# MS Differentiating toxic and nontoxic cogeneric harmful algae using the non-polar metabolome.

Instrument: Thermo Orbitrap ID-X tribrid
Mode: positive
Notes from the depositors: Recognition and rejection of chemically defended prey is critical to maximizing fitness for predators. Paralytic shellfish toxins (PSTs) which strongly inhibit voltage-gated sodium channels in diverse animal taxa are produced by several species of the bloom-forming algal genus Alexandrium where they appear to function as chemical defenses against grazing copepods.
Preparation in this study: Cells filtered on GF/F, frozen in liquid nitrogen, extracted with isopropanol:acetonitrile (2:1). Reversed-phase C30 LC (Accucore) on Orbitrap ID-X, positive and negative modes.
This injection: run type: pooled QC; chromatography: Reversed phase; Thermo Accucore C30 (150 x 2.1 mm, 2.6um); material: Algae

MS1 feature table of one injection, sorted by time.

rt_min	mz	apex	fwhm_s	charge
2.11	746.520	2.7e6	3	1
2.11	641.188	2.4e6	3	1
2.11	408.332	2.3e6	3	1
2.11	587.321	8.1e5	3	-
2.11	589.319	6.8e5	3	1
2.11	532.384	6.7e5	3	-
2.11	616.406	6.3e5	5	-
2.11	413.287	6.0e5	3	-
2.11	517.371	5.7e5	3	-
2.11	702.479	5.5e5	4	1
2.12	468.389	3.8e6	3	1
2.12	626.426	2.3e6	4	1
2.12	473.345	1.3e6	3	-
2.12	635.467	1.2e6	2	-
2.12	414.358	1.0e6	6	-
2.12	391.282	7.1e5	3	-
2.12	671.272	6.4e5	3	1
2.12	369.300	6.4e5	6	-
2.12	735.498	1.2e6	2	1
2.12	730.543	9.9e5	3	-
2.12	500.431	7.3e5	12	1
2.12	554.478	6.1e5	7	-
2.12	616.442	5.5e5	7	1
2.13	424.363	3.5e6	3	1
2.13	429.319	1.7e6	3	-
2.13	774.515	8.0e5	3	1
2.13	452.395	6.7e5	3	-
2.13	701.282	6.5e5	2	1
2.13	600.411	5.4e5	4	-
2.14	380.337	2.5e6	3	1
2.14	381.336	2.0e6	3	1
2.14	363.311	1.5e6	3	-
2.14	618.379	1.4e6	3	1
2.14	468.441	1.4e6	3	1
2.14	385.292	1.1e6	3	-
2.14	531.274	1.0e6	3	1
2.14	548.301	1.0e6	3	1
2.14	426.394	9.5e5	4	1
2.14	482.457	9.1e5	3	1
2.14	408.368	8.6e5	3	-
2.14	632.395	8.2e5	3	1
2.14	576.332	7.3e5	3	-
2.14	473.779	6.8e5	3	-
2.14	696.468	5.6e5	4	-
2.15	835.529	1.7e6	3	1
2.15	319.284	1.5e6	3	-
2.15	870.573	1.3e6	3	1
2.15	596.416	1.1e6	3	1
2.15	830.574	1.1e6	3	1
2.15	730.531	1.1e6	3	1
2.15	474.778	5.7e5	2	2
2.15	660.429	5.6e5	3	-
2.15	834.534	5.5e5	3	-
2.16	1278.745	3.5e6	2	1
2.16	403.284	3.3e6	3	1
2.16	654.458	2.7e6	3	1
2.16	480.787	1.4e6	3	2
2.16	336.311	1.4e6	3	-
2.16	686.505	1.3e6	3	1
2.16	590.351	1.3e6	3	-
2.16	1283.701	1.1e6	2	1
2.16	1055.622	1.0e6	3	-
2.16	531.802	1.0e6	3	2
2.16	848.585	9.8e5	2	1
2.16	535.321	9.7e5	3	-
2.16	411.347	9.4e5	7	1
2.16	398.363	9.1e5	7	1
2.16	834.615	8.5e5	3	1
2.16	544.384	7.6e5	3	-
2.16	755.521	7.2e5	3	-
2.16	440.410	6.5e5	4	-
2.16	364.342	6.3e5	2	-
2.16	756.525	5.9e5	4	-
2.17	744.505	3.5e6	3	1
2.17	642.479	2.9e6	3	1
2.17	487.795	1.7e6	3	2
2.17	481.786	1.3e6	3	2
2.17	790.589	1.3e6	3	1
2.17	630.379	1.2e6	3	1
2.17	642.458	1.2e6	4	1
2.17	530.803	1.1e6	3	2
2.17	311.237	9.4e5	4	-
2.17	312.362	9.4e5	3	-
2.17	353.305	9.1e5	6	-
2.17	918.573	8.1e5	8	-
2.17	692.473	7.0e5	3	-
2.17	704.452	6.6e5	2	-
2.17	880.509	6.2e5	4	-
2.17	859.449	5.9e5	3	1
2.17	978.542	5.7e5	6	1
2.18	682.363	4.5e6	3	1
2.18	738.426	3.1e6	3	1
2.18	598.453	2.2e6	3	1
2.18	538.810	1.5e6	2	2
2.18	637.306	1.4e6	3	-
2.18	537.811	1.4e6	3	2
2.18	746.563	1.3e6	3	1
2.18	352.321	9.2e5	8	1
2.18	542.442	5.8e5	14	-
2.19	428.373	8.5e5	11	1
2.19	425.363	6.7e5	7	-
2.19	510.364	6.6e5	2	-
2.19	369.348	5.7e5	3	-
2.20	656.452	3.5e6	3	1
2.20	554.426	2.3e6	3	1
2.20	530.405	2.3e6	3	1
2.20	702.536	1.7e6	3	1
2.20	962.547	1.7e6	4	1
2.20	1218.392	1.1e6	2	1
2.20	435.395	9.3e5	2	-
2.20	470.420	8.7e5	12	-
2.20	818.542	8.7e5	10	1
2.20	570.473	7.5e5	20	-
2.20	546.400	6.1e5	3	-
2.20	559.382	5.7e5	3	-
2.20	985.513	5.5e5	6	1
2.21	311.258	3.1e6	3	1
2.21	980.558	3.0e6	4	1
2.21	609.198	2.7e6	3	1
2.21	658.510	2.2e6	3	1
2.21	669.256	2.0e6	3	1
2.21	964.563	1.8e6	6	1
2.21	510.400	1.3e6	3	1
2.21	353.389	1.1e6	4	1
2.21	615.404	9.6e5	6	-
2.21	640.204	8.4e5	3	-
2.22	584.416	4.4e6	3	1
2.22	614.484	2.7e6	3	1
2.22	356.316	1.3e6	3	-
2.22	466.374	1.2e6	2	-
2.22	868.509	1.1e6	3	1
2.22	820.557	7.7e5	5	1
2.22	556.457	6.9e5	12	1
2.22	623.178	6.4e5	3	1
2.22	279.232	6.2e5	3	-
2.22	528.462	5.6e5	13	-
2.22	471.329	5.6e5	2	-
2.23	570.458	3.2e6	3	1
2.23	369.384	1.4e6	3	1
2.23	804.562	1.3e6	3	1
2.23	351.253	1.0e6	4	-
2.23	412.379	7.1e5	7	-
2.23	468.405	6.9e5	7	-
2.23	510.452	6.0e5	11	1
2.23	482.420	5.9e5	7	-
2.23	526.431	3.5e6	3	1
2.23	484.436	2.0e6	5	1
2.23	439.378	1.3e6	6	1
2.23	788.567	7.5e5	2	-
2.23	367.321	7.2e5	7	-
2.23	454.425	6.0e5	6	-
2.23	612.483	5.4e5	19	-
2.24	772.521	2.7e6	3	1
2.24	430.389	1.6e6	3	1
2.24	456.405	1.4e6	12	1
2.24	519.409	1.3e6	3	-
2.24	666.458	1.1e6	3	1
2.24	461.360	6.7e5	3	1
2.24	584.489	5.5e5	25	-
2.25	774.552	3.9e6	3	1
2.25	482.405	3.4e6	3	1
2.25	680.473	2.8e6	3	1
2.25	882.609	1.9e6	4	1
2.25	868.557	1.8e6	3	1
2.25	442.389	1.3e6	5	1
2.25	694.489	1.0e6	3	1
2.25	526.483	8.6e5	6	1
2.25	487.361	8.4e5	3	-
2.25	554.478	8.3e5	10	-
2.25	540.462	8.2e5	18	-
2.25	770.542	8.2e5	3	-
2.25	794.503	7.0e5	3	-
2.25	514.447	6.8e5	7	-
2.25	882.573	6.7e5	3	1
2.25	586.468	5.5e5	17	-
2.26	371.101	3.1e6	3	1
2.26	438.379	3.0e6	3	1
2.26	582.207	2.7e6	3	1
2.26	816.490	2.7e6	4	1
2.26	898.604	1.6e6	3	1
2.26	298.347	1.6e6	4	1
2.26	443.334	1.6e6	2	-
2.26	798.479	1.4e6	3	1
2.26	537.149	1.4e6	3	-
2.26	802.547	1.1e6	5	1
2.26	803.434	1.1e6	3	1
2.26	892.555	1.1e6	2	1
2.26	821.445	7.8e5	3	1
2.26	736.478	7.0e5	4	1
2.26	892.657	6.9e5	3	-
2.26	284.331	5.9e5	3	-
2.27	848.631	7.1e5	3	1
2.27	669.454	6.1e5	4	2
2.28	381.420	3.1e6	3	1
2.28	804.605	1.1e6	3	1
2.28	647.441	6.8e5	4	2
2.28	676.500	5.5e5	3	-
2.29	394.353	2.5e6	3	1
2.29	289.216	1.5e6	3	1
2.29	377.326	1.3e6	3	-
